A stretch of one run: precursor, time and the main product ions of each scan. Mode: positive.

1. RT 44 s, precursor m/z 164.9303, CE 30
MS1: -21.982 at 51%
strong (>30%): 142.035 164.930
medium (5-30%): 62.983 101.009 119.020 123.081 124.025 160.046
weak (<5%): 84.867 137.030 147.081

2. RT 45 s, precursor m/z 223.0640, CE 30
strong (>30%): 92.103 149.023
medium (5-30%): 51.001 57.071 164.930

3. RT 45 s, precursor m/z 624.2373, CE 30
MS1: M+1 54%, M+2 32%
strong (>30%): 55.409 130.016 186.273 239.096 321.165

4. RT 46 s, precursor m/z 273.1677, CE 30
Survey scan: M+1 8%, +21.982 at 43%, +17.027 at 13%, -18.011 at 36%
strong (>30%): 92.104 273.168
medium (5-30%): 123.148 210.852 235.987

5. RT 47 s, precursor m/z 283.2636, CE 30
strong (>30%): 76.037 85.950 92.103 156.862 225.043 283.261

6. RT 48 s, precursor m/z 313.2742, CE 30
strong (>30%): 57.071 58.012 71.086 81.071 83.087 91.055 92.079 92.103 95.086 105.046 180.145 313.273

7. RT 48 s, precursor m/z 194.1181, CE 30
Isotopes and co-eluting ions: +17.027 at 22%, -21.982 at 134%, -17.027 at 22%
strong (>30%): 194.118
medium (5-30%): 50.947 67.177 84.719 90.374 135.044

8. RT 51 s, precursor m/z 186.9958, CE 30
strong (>30%): 98.985 104.993 145.097
medium (5-30%): 58.975 60.082 69.098 92.100 92.107 140.994

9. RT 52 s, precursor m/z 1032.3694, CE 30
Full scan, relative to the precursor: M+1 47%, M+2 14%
strong (>30%): 85.999 90.119 253.905 372.966 413.972 549.109 671.956 727.736 1022.024

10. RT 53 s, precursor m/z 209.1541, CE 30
strong (>30%): 149.023
medium (5-30%): 135.081 209.154
weak (<5%): 175.841

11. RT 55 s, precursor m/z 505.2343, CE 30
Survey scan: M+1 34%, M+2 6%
strong (>30%): 59.061
medium (5-30%): 188.004 359.683 456.943

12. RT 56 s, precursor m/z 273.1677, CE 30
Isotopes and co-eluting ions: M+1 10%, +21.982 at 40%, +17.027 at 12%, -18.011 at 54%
strong (>30%): 273.167
medium (5-30%): 124.929 137.935 149.028

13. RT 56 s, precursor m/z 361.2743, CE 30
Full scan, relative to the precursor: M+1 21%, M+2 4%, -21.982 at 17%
strong (>30%): 59.061 62.921 91.055 92.100 92.105 97.988 109.122 141.177 214.966

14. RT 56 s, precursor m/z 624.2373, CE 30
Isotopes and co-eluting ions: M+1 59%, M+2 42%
strong (>30%): 83.014 219.132 225.044 242.205 282.985 371.769 398.903 484.385

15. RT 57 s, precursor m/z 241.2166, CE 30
strong (>30%): 98.976 116.986
medium (5-30%): 58.952 72.925 77.112 83.086 92.104 130.865 140.002 158.013 182.129 199.257 216.832

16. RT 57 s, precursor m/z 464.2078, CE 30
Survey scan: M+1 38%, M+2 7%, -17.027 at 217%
strong (>30%): 91.055 100.448 125.335 179.486 200.398 437.918
medium (5-30%): 77.987

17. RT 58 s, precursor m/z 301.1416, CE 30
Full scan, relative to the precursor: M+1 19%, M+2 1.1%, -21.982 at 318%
strong (>30%): 71.978 183.111 223.111 301.141

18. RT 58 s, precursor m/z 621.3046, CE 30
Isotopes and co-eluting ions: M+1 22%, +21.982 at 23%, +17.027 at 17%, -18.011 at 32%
strong (>30%): 65.060 92.104 150.172 168.010 178.041 193.244

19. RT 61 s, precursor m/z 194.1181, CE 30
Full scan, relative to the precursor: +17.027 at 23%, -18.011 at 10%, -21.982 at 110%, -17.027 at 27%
strong (>30%): 135.045 194.118
medium (5-30%): 165.194 176.106

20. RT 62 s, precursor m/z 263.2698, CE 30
strong (>30%): 132.139 164.930
medium (5-30%): 57.005 92.103 161.066 209.812 246.883

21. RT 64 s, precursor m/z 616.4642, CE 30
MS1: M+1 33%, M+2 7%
strong (>30%): 50.480 61.835 67.694 73.367 89.060 95.535 132.637 139.773 162.195 197.493 599.442

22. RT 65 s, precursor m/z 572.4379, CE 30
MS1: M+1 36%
strong (>30%): 58.020 81.097 89.060 92.100 92.105 95.003 330.070 466.959 562.780

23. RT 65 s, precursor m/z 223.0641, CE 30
strong (>30%): 149.024
medium (5-30%): 57.071 92.099 92.105

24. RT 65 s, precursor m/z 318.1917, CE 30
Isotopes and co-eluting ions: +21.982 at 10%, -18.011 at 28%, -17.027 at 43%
strong (>30%): 99.933 148.928 190.137 228.805

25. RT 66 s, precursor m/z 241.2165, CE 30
strong (>30%): 92.103 98.976 116.986
medium (5-30%): 68.020 71.018 136.006 140.002

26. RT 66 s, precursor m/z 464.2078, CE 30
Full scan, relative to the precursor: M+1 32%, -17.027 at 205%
strong (>30%): 61.184 68.426 73.598 91.055 108.443 214.493 248.467 284.842 320.729

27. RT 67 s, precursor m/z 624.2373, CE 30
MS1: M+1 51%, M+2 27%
strong (>30%): 71.013 80.016 92.105 201.205 225.044 239.095 289.824 482.809

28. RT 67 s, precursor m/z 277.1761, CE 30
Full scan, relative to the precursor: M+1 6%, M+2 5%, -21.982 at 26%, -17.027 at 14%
strong (>30%): 92.103 100.076 130.086 174.113 277.176
medium (5-30%): 149.024

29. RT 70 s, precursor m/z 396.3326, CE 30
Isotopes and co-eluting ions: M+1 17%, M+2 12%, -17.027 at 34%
strong (>30%): 89.060 94.890 133.087 141.063 246.225 379.112

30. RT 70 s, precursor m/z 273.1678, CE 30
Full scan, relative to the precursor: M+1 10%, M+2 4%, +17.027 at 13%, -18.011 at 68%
strong (>30%): 92.103 273.168
medium (5-30%): 54.912 104.980 214.190

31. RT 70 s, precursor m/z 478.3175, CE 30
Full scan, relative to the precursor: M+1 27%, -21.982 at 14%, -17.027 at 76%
strong (>30%): 51.921 59.061 92.105 125.887 135.081 209.118 251.162 402.940 440.302

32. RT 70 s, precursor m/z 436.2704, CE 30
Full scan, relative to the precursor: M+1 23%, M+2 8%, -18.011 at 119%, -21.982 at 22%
strong (>30%): 118.925 121.855 135.081 209.118 231.954

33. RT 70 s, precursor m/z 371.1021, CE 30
strong (>30%): 58.050 59.061 73.048 92.101 127.005 129.056 173.991 268.264 285.009

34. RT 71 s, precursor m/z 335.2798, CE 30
strong (>30%): 60.887 87.080 89.060 92.102 164.931

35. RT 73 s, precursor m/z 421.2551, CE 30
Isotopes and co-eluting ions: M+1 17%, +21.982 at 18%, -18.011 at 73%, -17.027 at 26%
strong (>30%): 54.337 59.061 65.778 79.374 81.141 86.179 100.219 179.722 194.832 257.673 367.781

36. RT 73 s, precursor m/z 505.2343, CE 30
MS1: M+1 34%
strong (>30%): 59.061
medium (5-30%): 51.940 92.102 198.847 290.781 417.169

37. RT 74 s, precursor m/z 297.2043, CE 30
strong (>30%): 56.942 65.947 71.896 211.031

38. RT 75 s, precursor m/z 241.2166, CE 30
strong (>30%): 98.976 116.986
medium (5-30%): 54.069 69.071 92.102 103.935 124.048 128.999 134.996 140.002 158.013 181.087 241.216

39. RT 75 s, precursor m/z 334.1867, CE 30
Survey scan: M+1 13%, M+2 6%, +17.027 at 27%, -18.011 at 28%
strong (>30%): 62.903 161.850 215.940 223.957

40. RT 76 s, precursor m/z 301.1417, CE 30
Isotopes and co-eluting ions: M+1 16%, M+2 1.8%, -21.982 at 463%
strong (>30%): 57.720 89.106 92.102 92.750 108.457 140.626 301.139

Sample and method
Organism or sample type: Homo sapiens
Mass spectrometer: Thermo Q Exactive Orbitrap
Material: melanoma cells
Extract: methanol
Strain: A375
Method: positive ion mode, C18 reversed phase
This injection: chromatography: Reversed phase; Phenomenex Kinetex C18 (30 x 2.1mm,1.7 um)
Study: Ranolazine induced metabolic rewiring improves melanoma responses to targeted therapy and immunotherapy - lipidomics
Repository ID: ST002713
